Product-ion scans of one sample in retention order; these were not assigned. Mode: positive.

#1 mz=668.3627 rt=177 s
m/z:
184.0783 201.0958 212.0765 229.1305 230.1338 309.1322 326.1561 343.1846 440.2428 441.2446
I(rel):
116 127 519 999 125 78 93 75 443 111

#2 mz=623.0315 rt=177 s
m/z:
393.9604 413.9677 415.9633 455.9796 475.9863 477.9831 540.0030 541.0063 558.0147 623.0328
I(rel):
133 100 109 137 172 345 798 83 273 999

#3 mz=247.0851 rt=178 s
m/z:
118.0224 130.0264 132.0418 142.0277 144.0433 146.0235 147.0271 159.0589 170.0286 188.0416
I(rel):
204 509 475 196 297 774 107 999 399 530

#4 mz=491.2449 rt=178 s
m/z:
70.0128 86.0481 120.0402 197.0991 199.0793 201.0962 217.1073 227.0790 229.0928 344.1680
I(rel):
260 279 455 256 506 999 259 565 392 392

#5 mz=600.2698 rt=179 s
m/z:
86.0484 102.0103 150.0229 181.0666 197.1003 209.0656 215.1122 310.1230 338.1203 423.2150
I(rel):
417 651 349 576 715 760 525 283 999 521

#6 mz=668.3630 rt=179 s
m/z:
184.0790 201.0978 212.0771 229.1308 230.1351 309.1315 326.1563 343.1841 440.2432 441.2471
I(rel):
147 140 505 999 179 87 75 108 345 120

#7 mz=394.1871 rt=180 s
m/z:
86.0489 120.0396 121.0441 130.0269 156.0681 166.0524 175.0556 201.0953 235.0835 236.0865
I(rel):
272 999 76 125 123 87 138 402 346 134

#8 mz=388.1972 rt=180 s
m/z:
86.0481 101.0155 110.0277 129.0156 130.0116 147.0422 148.9880 166.0549 182.0856 214.1163
I(rel):
527 135 174 999 392 209 144 133 163 286

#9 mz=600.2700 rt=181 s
m/z:
102.0104 150.0239 181.0658 197.1004 209.0659 215.1131 263.1215 310.1279 338.1206 423.2154
I(rel):
865 377 582 889 808 898 389 411 999 775

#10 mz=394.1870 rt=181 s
m/z:
86.0483 120.0401 130.0288 156.0678 176.0408 189.0711 190.0577 201.0987 218.0568 235.0840
I(rel):
156 999 88 56 57 53 59 168 57 420

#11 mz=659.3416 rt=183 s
m/z:
120.0398 141.0655 169.0653 199.0802 227.0778 229.0938 344.1680 345.1718 491.2453 659.3432
I(rel):
109 186 372 165 340 120 999 191 144 293

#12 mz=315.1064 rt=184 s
m/z:
84.0339 86.0483 98.9299 101.0149 104.9897 116.9442 129.0155 149.0244 150.0283 214.1174
I(rel):
55 190 153 140 271 60 657 999 107 67

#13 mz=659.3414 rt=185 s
m/z:
120.0392 141.0648 169.0652 199.0793 227.0785 229.0935 344.1680 345.1720 491.2459 659.3401
I(rel):
111 214 347 213 392 130 999 180 151 291

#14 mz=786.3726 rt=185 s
m/z:
213.0611 227.0772 229.1303 230.1370 284.1055 344.1671 487.1785 512.2690 558.2198 588.3008
I(rel):
505 201 999 132 207 469 336 129 129 171

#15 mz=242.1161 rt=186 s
m/z:
98.9298 116.9445 134.9589 140.9769 152.9724 153.0658 157.9734 158.9714 175.9930 200.9910
I(rel):
999 657 480 46 198 65 61 106 82 80

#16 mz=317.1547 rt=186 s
m/z:
98.9310 101.0149 104.9895 110.0275 120.0379 129.0143 129.0650 149.0237 150.0274 194.9709
I(rel):
100 69 469 62 76 122 57 999 117 67

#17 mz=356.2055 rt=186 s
m/z:
83.9953 86.0482 87.0498 98.9302 110.0286 129.0263 130.0284 132.0635 197.1006 198.1030
I(rel):
379 999 83 89 81 338 88 342 830 92

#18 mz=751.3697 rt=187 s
m/z:
166.0536 197.0990 233.1054 261.1023 263.1175 326.1552 360.1795 489.2299 490.2311 751.3694
I(rel):
251 228 272 561 982 555 299 999 274 784

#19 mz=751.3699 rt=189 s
m/z:
166.0519 197.1009 233.1060 261.1013 263.1183 326.1592 360.1796 489.2291 490.2300 751.3672
I(rel):
274 319 262 548 656 425 351 999 364 563

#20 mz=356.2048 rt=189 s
m/z:
83.9956 86.0487 98.9298 110.0297 116.9472 120.0404 132.0637 197.1001 198.1024 292.9676
I(rel):
338 760 116 176 92 118 327 999 187 245

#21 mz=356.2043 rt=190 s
m/z:
83.9949 86.0486 98.9300 129.0267 132.0632 163.0473 197.1003 274.9530 292.9665 354.1649
I(rel):
337 999 88 201 167 79 671 90 184 88

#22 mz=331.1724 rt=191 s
m/z:
84.0347 86.0488 101.0146 104.9896 129.0157 130.0199 149.0239 150.0278 182.0889 214.1173
I(rel):
41 160 103 251 667 46 999 65 41 58

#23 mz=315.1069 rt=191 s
m/z:
84.0324 98.9285 104.9902 110.0289 116.9431 134.9579 149.0244 150.0284 194.9715 292.9670
I(rel):
36 91 296 40 53 75 999 142 68 54

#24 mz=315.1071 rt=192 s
m/z:
84.0316 98.9293 104.9894 110.0292 116.9437 134.9571 149.0238 150.0273 194.9679 292.9669
I(rel):
85 50 500 53 108 61 999 143 44 56

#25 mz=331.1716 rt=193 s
m/z:
84.0335 86.0483 101.0161 104.9902 129.0160 140.0325 149.0243 150.0270 157.0983 172.0652
I(rel):
30 59 72 302 619 33 999 117 32 70

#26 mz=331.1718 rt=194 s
m/z:
86.0488 104.9896 105.9926 110.0277 129.0157 140.0342 149.0248 150.0263 172.0678 214.1010
I(rel):
64 258 38 24 303 27 999 95 32 21

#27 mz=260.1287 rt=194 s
m/z:
86.0477 98.9297 101.9053 110.0302 114.0141 116.9441 134.9592 152.9722 158.9617 175.9900
I(rel):
72 999 61 78 169 464 318 153 59 65

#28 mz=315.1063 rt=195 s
m/z:
84.0340 98.9306 104.9895 110.0277 149.0239 150.0282 157.0626 176.9589 194.9714 292.9664
I(rel):
65 115 344 90 999 84 41 60 91 85

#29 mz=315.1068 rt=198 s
m/z:
98.9294 104.9891 116.9432 134.9578 149.0236 150.0279 176.9601 194.9722 226.9418 292.9658
I(rel):
137 469 76 54 999 116 81 51 57 57

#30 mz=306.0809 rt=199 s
m/z:
103.0100 112.9803 120.0391 131.0097 168.0487 170.0641 186.0615 196.0476 198.0638 214.0599
I(rel):
259 177 674 215 305 165 259 999 258 636

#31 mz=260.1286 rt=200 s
m/z:
86.0474 98.9297 101.9052 114.0125 116.9444 134.9582 152.9722 169.9841 194.9872 215.9585
I(rel):
88 999 118 171 621 391 174 59 80 54

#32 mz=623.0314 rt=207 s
m/z:
331.9386 393.9589 413.9666 415.9625 455.9803 475.9864 477.9832 540.0027 558.0137 623.0316
I(rel):
98 171 117 130 168 195 353 896 320 999

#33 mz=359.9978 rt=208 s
m/z:
86.0486 101.0137 114.0108 129.0164 130.0192 163.0415 182.0850 214.1194 274.9543 292.9651
I(rel):
244 155 103 999 205 586 109 395 118 348

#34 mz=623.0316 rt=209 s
m/z:
393.9603 413.9672 415.9631 455.9802 475.9866 477.9822 540.0028 541.0059 558.0137 623.0316
I(rel):
149 101 106 134 159 274 732 94 255 999

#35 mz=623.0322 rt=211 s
m/z:
393.9603 413.9674 415.9640 455.9813 475.9866 477.9835 540.0021 541.0058 558.0140 623.0319
I(rel):
146 117 115 144 176 354 835 102 322 999

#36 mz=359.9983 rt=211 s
m/z:
72.0287 86.0487 104.9893 129.0154 163.0416 164.0423 200.1012 214.1191 274.9553 292.9656
I(rel):
84 143 217 999 589 108 98 167 105 266

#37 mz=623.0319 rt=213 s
m/z:
393.9616 413.9658 415.9638 455.9805 475.9876 477.9836 540.0031 541.0058 558.0132 623.0319
I(rel):
173 113 100 134 188 340 855 108 296 999

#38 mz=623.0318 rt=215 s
m/z:
393.9594 413.9678 415.9634 455.9808 475.9873 477.9839 540.0025 541.0049 558.0129 623.0330
I(rel):
167 112 115 144 169 297 775 100 280 999

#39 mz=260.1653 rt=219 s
m/z:
84.0315 87.9937 98.9300 99.9349 101.9047 116.9444 134.9582 152.9719 176.9851 194.9875
I(rel):
61 50 999 54 71 674 407 281 47 69

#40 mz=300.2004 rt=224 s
m/z:
98.9284 100.0314 116.9427 128.0314 129.0331 142.0500 188.0630 254.1912 292.9689 300.2018
I(rel):
39 214 32 999 50 461 119 71 32 32

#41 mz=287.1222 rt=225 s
m/z:
91.0080 110.0283 116.9438 147.0780 157.0706 174.9848
I(rel):
81 143 58 203 55 999

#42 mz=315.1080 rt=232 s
m/z:
98.9304 104.9898 116.9448 134.9582 149.0248 150.0262 176.9579 194.9738 212.9858 292.9630
I(rel):
183 424 63 83 999 86 66 52 70 52

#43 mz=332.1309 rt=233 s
m/z:
84.0328 104.9899 149.0248 150.0277 194.9697 256.9430
I(rel):
21 307 999 127 25 23

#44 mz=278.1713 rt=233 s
m/z:
91.0074 105.0260 117.0285 155.0512 179.0545 191.0562 205.0738 218.0833 233.1087 278.1715
I(rel):
445 609 689 440 394 999 584 658 901 429

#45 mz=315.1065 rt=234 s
m/z:
98.9285 104.9895 116.9435 149.0231 150.0277 152.9763 176.9580 194.9707 212.9875 250.9487
I(rel):
263 519 202 999 225 85 70 162 77 56

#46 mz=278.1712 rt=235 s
m/z:
91.0070 105.0259 117.0286 155.0511 179.0547 191.0565 205.0738 218.0832 233.1088 278.1713
I(rel):
497 554 673 415 386 999 506 648 827 422

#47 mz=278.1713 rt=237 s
m/z:
91.0071 105.0261 117.0284 155.0507 179.0545 191.0566 204.0659 205.0733 218.0833 233.1088
I(rel):
531 587 656 432 362 999 352 615 695 818

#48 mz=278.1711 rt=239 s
m/z:
91.0074 105.0262 117.0282 155.0508 179.0551 191.0564 205.0738 218.0834 233.1083 278.1717
I(rel):
549 584 634 327 373 999 458 668 903 360

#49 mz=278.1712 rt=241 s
m/z:
91.0071 105.0258 117.0283 155.0507 191.0562 203.0573 205.0735 218.0834 233.1086 278.1715
I(rel):
480 610 733 372 999 334 628 655 861 441

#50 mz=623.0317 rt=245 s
m/z:
331.9390 393.9605 413.9671 415.9644 455.9803 475.9876 477.9823 540.0031 558.0153 623.0319
I(rel):
112 191 129 110 172 191 368 923 308 999

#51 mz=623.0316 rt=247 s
m/z:
393.9586 413.9678 415.9616 455.9810 475.9882 477.9827 540.0032 541.0035 558.0143 623.0328
I(rel):
181 98 123 171 177 326 922 105 288 999

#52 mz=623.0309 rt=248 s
m/z:
331.9386 393.9595 413.9686 415.9628 455.9808 475.9858 477.9836 540.0024 558.0145 623.0320
I(rel):
95 150 139 117 161 135 333 804 345 999

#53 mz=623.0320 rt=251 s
m/z:
393.9604 413.9678 415.9634 455.9780 475.9868 477.9825 540.0027 541.0054 558.0138 623.0317
I(rel):
134 106 107 116 136 274 718 71 229 999

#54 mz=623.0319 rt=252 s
m/z:
393.9597 413.9663 415.9626 455.9786 475.9871 477.9828 540.0036 541.0051 558.0140 623.0325
I(rel):
220 142 151 170 234 378 967 123 331 999

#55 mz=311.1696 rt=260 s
m/z:
111.0014 125.0193 149.0234 153.0199 181.0216 181.0914 191.0773 209.0907 210.0962 237.0896
I(rel):
104 39 43 222 51 48 126 999 91 177

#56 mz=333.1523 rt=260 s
m/z:
98.9289 104.9896 105.9928 116.9445 149.0243 150.0259 234.9309 274.9511 289.1215 333.1534
I(rel):
70 272 31 32 999 86 22 24 21 127

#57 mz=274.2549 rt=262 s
m/z:
88.0280 98.9300 102.0468 106.0448 116.9445 212.2130 256.2438 274.2552
I(rel):
87 51 53 84 113 36 195 999

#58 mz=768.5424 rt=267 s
m/z:
376.2489 377.2494 378.2520 393.2789 394.2515 398.2317 399.2327
I(rel):
657 164 38 24 74 999 91

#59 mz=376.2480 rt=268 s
m/z:
192.0718 208.1156 209.1036 218.1026 292.1848 293.1700 302.1696 303.1706 358.2403 376.2475
I(rel):
33 66 216 42 185 133 227 71 40 999

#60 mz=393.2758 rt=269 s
m/z:
209.1015 292.1832 293.1687 302.1702 303.1715 376.2480 377.2513 378.2539
I(rel):
54 117 54 122 26 999 252 35

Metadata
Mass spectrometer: impact HD
Extract: water
Medium: DSMZ medium 1
Setting: growth temperature 28 C
Run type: medium control
Title: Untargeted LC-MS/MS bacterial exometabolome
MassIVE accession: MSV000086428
